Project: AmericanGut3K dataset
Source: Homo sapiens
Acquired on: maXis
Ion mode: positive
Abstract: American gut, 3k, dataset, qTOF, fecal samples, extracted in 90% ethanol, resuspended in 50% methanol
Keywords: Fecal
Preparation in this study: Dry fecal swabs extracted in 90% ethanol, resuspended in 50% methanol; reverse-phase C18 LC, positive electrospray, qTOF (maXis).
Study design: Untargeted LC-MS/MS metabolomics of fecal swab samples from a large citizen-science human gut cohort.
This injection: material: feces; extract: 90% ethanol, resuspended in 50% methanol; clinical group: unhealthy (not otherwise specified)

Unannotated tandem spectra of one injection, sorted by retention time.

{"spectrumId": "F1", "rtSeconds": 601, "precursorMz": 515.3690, "msms": {"156.9889": 649, "177.1131": 784, "190.9008": 838, "232.1169": 756, "309.8061": 567, "311.7194": 432, "327.1568": 649, "365.1720": 595, "457.3395": 1000, "469.3272": 459, "473.2804": 702, "512.5034": 892, "513.3746": 649, "513.5183": 756}}

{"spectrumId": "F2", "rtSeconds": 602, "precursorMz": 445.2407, "msms": {"142.0535": 74, "165.0966": 99, "191.9015": 51, "239.1423": 48, "247.9855": 41, "305.2000": 69, "367.3441": 69, "388.9607": 48, "396.0750": 67, "396.9750": 67, "399.1800": 44, "399.2354": 124, "443.3045": 147, "445.2419": 1000}}

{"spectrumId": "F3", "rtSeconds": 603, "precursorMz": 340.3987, "msms": {"79.0559": 567, "88.0762": 533, "152.0354": 383, "175.1494": 317, "184.0491": 300, "237.1459": 783, "253.1036": 516, "310.0920": 400, "338.3413": 1000}}

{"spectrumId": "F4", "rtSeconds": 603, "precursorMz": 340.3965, "msms": {"79.0486": 40, "141.1603": 29, "158.9684": 52, "184.8865": 27, "195.0727": 23, "250.1235": 28, "263.8050": 36, "269.1323": 33, "272.9771": 24, "338.3454": 102, "340.3963": 1000}}

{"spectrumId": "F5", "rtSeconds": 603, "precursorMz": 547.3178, "msms": {"124.9273": 88, "165.0948": 123, "236.2407": 82, "264.2638": 104, "479.1525": 79, "479.2602": 82, "479.3226": 1000, "480.3231": 120, "490.2424": 82, "544.3361": 97, "545.3608": 195, "545.4016": 211, "545.5657": 79, "547.3120": 248}}

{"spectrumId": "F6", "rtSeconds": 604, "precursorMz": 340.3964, "msms": {"82.9457": 31, "100.0772": 27, "147.0829": 28, "184.1715": 26, "199.1843": 36, "204.0634": 18, "206.1964": 30, "241.1233": 21, "279.1125": 23, "338.1599": 27, "340.3949": 1000}}

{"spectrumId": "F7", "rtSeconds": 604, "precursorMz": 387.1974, "msms": {"80.9466": 61, "98.9198": 38, "222.1228": 28, "283.1504": 24, "291.8721": 35, "339.3270": 34, "341.2009": 22, "346.9725": 34, "385.2563": 276, "385.2995": 112, "387.1985": 1000}}

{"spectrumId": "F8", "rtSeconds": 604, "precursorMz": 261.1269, "msms": {"90.9781": 1000}}

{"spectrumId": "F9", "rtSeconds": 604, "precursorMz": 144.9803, "msms": {"75.6579": 41, "121.9670": 1000, "131.9612": 287, "144.9822": 323}}

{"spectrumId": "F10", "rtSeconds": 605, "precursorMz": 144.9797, "msms": {"121.9666": 1000, "122.9759": 26, "131.9594": 210}}

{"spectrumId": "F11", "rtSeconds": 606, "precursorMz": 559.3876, "msms": {"124.0861": 184, "203.1305": 51, "261.1670": 54, "264.1906": 90, "315.0802": 63, "322.9717": 67, "371.2308": 47, "401.2235": 52, "515.3186": 83, "516.3251": 89, "556.3677": 184, "556.8816": 58, "557.3934": 112, "559.3795": 1000}}

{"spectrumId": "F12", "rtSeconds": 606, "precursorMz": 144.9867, "msms": {"103.9607": 47, "121.9658": 1000, "127.9655": 56, "131.9623": 346, "144.9835": 349}}

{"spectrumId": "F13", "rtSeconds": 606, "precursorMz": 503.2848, "msms": {"120.0923": 50, "140.0650": 42, "199.0886": 40, "365.0210": 51, "412.2739": 42, "418.8614": 43, "438.2035": 45, "452.2434": 61, "455.8672": 43, "458.2897": 42, "482.3303": 39, "501.3419": 270, "501.4893": 39, "503.2840": 1000}}

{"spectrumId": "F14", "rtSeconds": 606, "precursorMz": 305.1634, "msms": {"235.1402": 889, "238.0370": 741, "303.1084": 667, "303.1737": 1000, "303.3049": 741}}

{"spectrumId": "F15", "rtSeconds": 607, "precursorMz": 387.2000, "msms": {"218.9195": 38, "252.8709": 56, "321.1520": 117, "341.1308": 47, "341.1981": 220, "342.1916": 51, "359.2092": 41, "373.9037": 58, "385.1846": 64, "385.2579": 442, "385.2959": 150, "387.1986": 1000}}

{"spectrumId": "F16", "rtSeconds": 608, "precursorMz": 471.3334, "msms": {"87.0412": 42, "236.9856": 62, "306.8940": 58, "401.0038": 33, "408.2107": 44, "430.9993": 42, "431.0326": 44, "468.2560": 58, "468.4563": 39, "469.2044": 56, "469.2776": 48, "469.3243": 44, "469.4248": 46, "471.3301": 1000}}

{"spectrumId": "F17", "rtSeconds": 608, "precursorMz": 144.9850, "msms": {"121.9655": 1000, "122.9699": 37, "131.9630": 378}}

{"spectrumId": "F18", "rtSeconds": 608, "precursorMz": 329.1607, "msms": {"90.9782": 151, "181.1523": 69, "200.1155": 45, "254.2463": 56, "260.9694": 66, "283.1479": 127, "309.2051": 53, "311.0427": 56, "327.1587": 58, "329.1582": 1000}}

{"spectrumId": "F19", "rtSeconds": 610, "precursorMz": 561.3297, "msms": {"124.0838": 36, "282.2788": 61, "299.3071": 39, "310.3126": 68, "458.2753": 48, "515.3270": 100, "516.3143": 68, "517.3397": 40, "557.3110": 51, "558.3776": 51, "559.3176": 72, "559.3782": 1000, "559.5220": 82, "561.3271": 926}}

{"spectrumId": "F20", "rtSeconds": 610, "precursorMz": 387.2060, "msms": {"171.0976": 156, "341.1987": 393, "369.2417": 178, "383.9021": 207, "385.2311": 163, "385.2651": 1000}}

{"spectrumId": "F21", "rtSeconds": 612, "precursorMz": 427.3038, "msms": {"90.9771": 28, "138.0627": 46, "166.0855": 44, "366.9996": 35, "369.2445": 30, "393.3383": 32, "409.1688": 57, "425.3013": 27, "425.3348": 32, "427.3020": 1000}}

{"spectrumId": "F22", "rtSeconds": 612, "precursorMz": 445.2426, "msms": {"219.1948": 38, "225.0453": 30, "299.1594": 49, "310.9783": 36, "328.1956": 41, "356.9200": 40, "398.9351": 26, "399.2361": 114, "400.2418": 53, "402.7415": 34, "404.9810": 28, "443.2973": 201, "443.3381": 136, "445.2425": 1000}}

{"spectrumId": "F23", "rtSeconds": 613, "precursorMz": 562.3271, "msms": {"95.0835": 66, "191.0685": 68, "277.2137": 52, "282.7198": 52, "445.2742": 70, "457.2833": 56, "515.3235": 333, "523.9229": 66, "559.2151": 60, "559.3812": 1000, "559.5186": 102, "560.3864": 277, "560.5289": 169, "562.3262": 337}}

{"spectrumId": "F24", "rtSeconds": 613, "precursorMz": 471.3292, "msms": {"193.0469": 40, "232.1326": 43, "267.1656": 46, "273.2236": 36, "327.1716": 29, "327.3062": 33, "410.9739": 40, "411.3572": 30, "424.2185": 47, "428.9749": 36, "469.0019": 37, "469.3164": 70, "469.3417": 70, "471.3292": 1000}}

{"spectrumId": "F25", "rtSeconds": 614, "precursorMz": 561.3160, "msms": {"124.0826": 80, "183.0645": 58, "370.2201": 42, "381.8162": 57, "457.1434": 48, "457.2740": 54, "457.3370": 47, "515.3133": 47, "515.3434": 90, "516.3027": 42, "554.5420": 44, "559.3344": 60, "559.3855": 1000, "559.5207": 273}}

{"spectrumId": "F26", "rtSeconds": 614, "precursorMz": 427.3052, "msms": {"85.0304": 52, "107.9706": 51, "143.0919": 67, "151.0782": 43, "155.1107": 74, "177.0896": 49, "198.9771": 45, "257.8127": 52, "261.0504": 47, "340.9720": 42, "366.8398": 52, "386.9882": 130, "425.2050": 42, "427.3038": 1000}}

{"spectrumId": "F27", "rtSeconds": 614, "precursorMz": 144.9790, "msms": {"117.9462": 33, "121.9664": 1000, "122.9697": 57, "123.9614": 80, "131.9619": 296, "144.9817": 181}}

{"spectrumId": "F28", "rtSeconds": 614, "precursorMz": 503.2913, "msms": {"165.0905": 261, "250.1160": 326, "282.0892": 217, "282.9709": 239, "319.1515": 217, "359.2017": 272, "387.1354": 348, "456.8441": 337, "457.2570": 370, "457.3084": 239, "458.7857": 304, "459.2851": 261, "463.3977": 283, "501.3140": 1000}}

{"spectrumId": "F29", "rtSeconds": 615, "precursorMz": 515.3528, "msms": {"115.0754": 38, "239.1434": 52, "256.2700": 39, "337.2407": 69, "432.1934": 31, "448.2880": 38, "469.3174": 39, "479.3357": 52, "512.4719": 33, "512.5198": 41, "513.3575": 43, "513.4625": 44, "513.5013": 72, "515.3526": 1000}}

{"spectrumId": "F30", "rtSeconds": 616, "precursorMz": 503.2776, "msms": {"90.9751": 38, "143.9226": 31, "232.1362": 32, "338.6932": 51, "399.2312": 61, "438.2045": 34, "457.2818": 87, "458.2364": 33, "459.2642": 50, "459.3159": 47, "460.9794": 42, "500.3719": 54, "501.3461": 182, "503.2838": 1000}}
